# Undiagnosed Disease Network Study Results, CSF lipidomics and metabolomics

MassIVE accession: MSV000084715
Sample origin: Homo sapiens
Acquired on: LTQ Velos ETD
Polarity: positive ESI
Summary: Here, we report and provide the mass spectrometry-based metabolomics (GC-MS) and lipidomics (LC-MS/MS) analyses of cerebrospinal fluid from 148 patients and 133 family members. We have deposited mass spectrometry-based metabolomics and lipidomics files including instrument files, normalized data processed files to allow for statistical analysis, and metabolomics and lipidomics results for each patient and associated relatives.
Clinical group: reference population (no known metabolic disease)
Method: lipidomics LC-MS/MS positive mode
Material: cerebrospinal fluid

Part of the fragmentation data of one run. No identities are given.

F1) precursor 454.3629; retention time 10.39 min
w (0-5%)	110.976 282.255 309.351 326.923 375.298 384.975 398.748 416.313 439.104
m (5-20%)	245.145 254.217 267.150 312.139 324.087 326.276 332.187 336.231 360.149 370.036 370.861 397.032 409.932 411.141 413.205 417.089 420.659 445.461 446.378
s (20-50%)	395.073 412.454 418.071 419.104
vs (50-100%)	393.994 396.248 436.291 437.266

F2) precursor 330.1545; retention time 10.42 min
w (0-5%)	201.139 206.230 213.049 215.128 220.276 237.279 238.198 245.040 246.140 255.178 258.134 267.016 271.064 272.012 286.184 294.147 298.343 302.117 311.229
m (5-20%)	145.109 207.171 268.277 269.320 270.168 312.248 313.160
s (20-50%)	186.153
vs (50-100%)	330.156

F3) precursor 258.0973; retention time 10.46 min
m (5-20%)	100.011 109.045 111.969 117.139 125.161 155.167 158.067 161.156 181.173 187.071 204.123 212.092 215.169 221.106 221.984 222.837 229.208 239.157
s (20-50%)	135.990 182.184 198.002 199.201 200.031 216.028 216.962 220.040
vs (50-100%)	240.184 241.193

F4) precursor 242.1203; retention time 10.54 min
w (0-5%)	106.072 144.004 184.198 214.020
m (5-20%)	81.046 100.139 127.118 157.001 163.001 168.006 196.177 197.246 206.256
s (20-50%)	182.192 200.218 207.164
vs (50-100%)	183.130 224.133 225.207

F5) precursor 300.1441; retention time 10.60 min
w (0-5%)	110.076 183.187 257.006
m (5-20%)	152.169 168.065 188.212 199.034 226.172 241.008 242.013 244.186 245.107 255.258 258.173 264.020 272.262 284.134
s (20-50%)	282.113
vs (50-100%)	283.110

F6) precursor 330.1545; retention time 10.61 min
w (0-5%)	237.113 255.205 293.961
m (5-20%)	120.145 145.057 207.170 238.226 256.254 258.145 269.192 272.134 272.926 311.246 312.250 313.198
s (20-50%)	88.082 186.084 270.171
vs (50-100%)	298.323

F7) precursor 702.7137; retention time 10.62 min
w (0-5%)	133.086 246.096 617.222
m (5-20%)	184.073 241.063 245.094 387.149 388.152 561.156 562.159 589.187 645.250 647.249 674.284
s (20-50%)	401.209 402.212 590.192 618.222
vs (50-100%)	646.254

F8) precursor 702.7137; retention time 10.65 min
w (0-5%)	644.593
m (5-20%)	401.202 590.172 591.190 645.255 684.591 685.493
s (20-50%)	402.251
vs (50-100%)	646.270 647.282

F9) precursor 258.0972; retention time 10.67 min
w (0-5%)	103.007 116.935 141.157 183.177
m (5-20%)	70.882 81.018 137.165 168.087 169.052 176.005 185.175 186.049 190.143 198.005 199.994 208.181 213.107 215.973 216.919 219.917 223.122 227.755 231.222 248.985
s (20-50%)	184.163 199.156 212.085 214.032
vs (50-100%)	240.172 241.145

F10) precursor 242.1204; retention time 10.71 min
w (0-5%)	86.117 100.052
m (5-20%)	81.117 97.091 114.153 115.005 129.039 165.032 184.164 184.806 196.144 199.110 200.884 205.971 207.175 214.109 215.184 223.116
s (20-50%)	156.166 168.101 183.151 200.074
vs (50-100%)	182.182 224.136 225.247

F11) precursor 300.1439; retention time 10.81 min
w (0-5%)	240.077
m (5-20%)	189.169 191.169 192.831 255.315 256.251 265.188 283.757
s (20-50%)	168.107 241.276 242.026
vs (50-100%)	282.198 283.134

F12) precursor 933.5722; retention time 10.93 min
w (0-5%)	385.114 653.260
m (5-20%)	163.112 256.097 270.149 326.211 455.230 709.322 765.385 821.449
s (20-50%)	219.174 312.159 547.218 659.343
vs (50-100%)	368.222 441.177 497.239 603.281

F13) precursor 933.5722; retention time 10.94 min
m (5-20%)	659.319 715.377
s (20-50%)	821.433
vs (50-100%)	877.486

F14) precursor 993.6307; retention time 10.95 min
w (0-5%)	723.341
m (5-20%)	341.250 385.295 975.047
vs (50-100%)	975.673 976.622

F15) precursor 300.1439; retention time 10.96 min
w (0-5%)	168.078
m (5-20%)	93.047 121.089 153.096 155.114 162.025 195.185 199.095 202.249 213.082 216.089 230.112 257.138 258.102 262.935 265.247 268.027 270.840 288.266
s (20-50%)	243.100
vs (50-100%)	282.229 283.222

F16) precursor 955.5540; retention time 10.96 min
w (0-5%)	241.156 270.183 334.142 370.174 382.174 588.341 601.349
m (5-20%)	219.174 463.159 519.221 681.326 899.494
s (20-50%)	378.204 737.389
vs (50-100%)	955.555

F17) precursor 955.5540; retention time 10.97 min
m (5-20%)	463.126 519.207 681.333 738.372 896.490 897.510
s (20-50%)	378.181 899.501
vs (50-100%)	737.404

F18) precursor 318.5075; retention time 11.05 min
s (20-50%)	134.178 314.334
vs (50-100%)	94.069 159.168

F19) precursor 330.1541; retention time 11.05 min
w (0-5%)	313.160
m (5-20%)	257.205
s (20-50%)	101.123 255.268
vs (50-100%)	256.228

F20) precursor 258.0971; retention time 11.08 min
w (0-5%)	184.165 239.255
m (5-20%)	109.084 141.126 146.136 168.202 186.214 197.120 198.095 199.983 202.193 209.195 212.165 215.163 220.801 222.132 236.106 242.814
s (20-50%)	198.979
vs (50-100%)	240.190 241.146

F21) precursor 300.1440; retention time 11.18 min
w (0-5%)	226.227
m (5-20%)	156.143 170.087 186.194 200.006 225.180 242.222 245.110 255.182 258.016
s (20-50%)	168.113
vs (50-100%)	282.068 283.163

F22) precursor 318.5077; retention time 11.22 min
m (5-20%)	138.096 186.236 193.231 250.715 301.276
s (20-50%)	108.149 122.160 135.110 142.189 149.194 196.249 201.212 216.153 256.294 267.302 300.305
vs (50-100%)	143.167

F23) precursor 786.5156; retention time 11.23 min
w (0-5%)	724.380
m (5-20%)	389.077 435.181 467.339 468.022 469.080 470.233 502.398 532.582 605.706 612.392 629.522 630.416 632.494 668.809 705.638 719.104 726.169 727.366 736.376 744.388 748.216 751.153 754.599 764.981 775.577
s (20-50%)	374.172 568.472 701.078 728.245 728.970 730.387 750.282 768.372 769.469
vs (50-100%)	533.236

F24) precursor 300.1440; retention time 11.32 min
w (0-5%)	93.020 140.103 256.969
m (5-20%)	154.053 160.111 199.024 200.059 214.085 225.237 245.145 258.262 269.082
s (20-50%)	180.138 244.238
vs (50-100%)	240.964 282.303 283.273

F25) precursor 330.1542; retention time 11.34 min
w (0-5%)	101.136 125.115 186.923 203.129 287.213 302.073 310.667
m (5-20%)	100.115 111.049 121.074 165.105 213.169 219.191 220.218 227.214 237.208 238.228 267.138 273.248 286.133 294.087
s (20-50%)	145.064 207.068 258.145 270.302 313.224
vs (50-100%)	185.985 312.217

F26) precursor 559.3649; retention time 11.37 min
m (5-20%)	197.230 210.883 241.122 241.905 258.211 276.074 299.252 314.344 319.388 385.260 415.297 418.145 429.515 441.135 447.279 453.216 459.405 474.355 485.417 496.314 501.544 503.357 514.783 517.382 521.295 523.345 526.494 536.270 549.651
s (20-50%)	499.089 530.412 550.481
vs (50-100%)	541.189 542.527

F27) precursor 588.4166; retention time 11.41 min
m (5-20%)	186.122 189.917 234.081 249.861 253.312 269.917 284.847 306.854 313.271 351.113 384.008 396.470 425.284 441.276 460.272 469.201 484.291 503.842 522.111 523.336 527.138 544.765 566.908 579.987
s (20-50%)	512.186 528.479 529.776 530.484 531.468 551.969 552.645 570.909 582.247
vs (50-100%)	501.026 570.187 571.519

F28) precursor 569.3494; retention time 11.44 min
w (0-5%)	148.137 175.835 217.985 553.434 556.239
m (5-20%)	186.059
vs (50-100%)	389.188 445.250 501.313

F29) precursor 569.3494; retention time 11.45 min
w (0-5%)	533.073
m (5-20%)	509.288 511.280 551.349 552.318
vs (50-100%)	501.259

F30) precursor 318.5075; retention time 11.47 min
m (5-20%)	77.066 122.129 150.035 166.074 217.187 258.128 276.291
s (20-50%)	110.145 191.220 256.310 300.140
vs (50-100%)	95.118 127.139
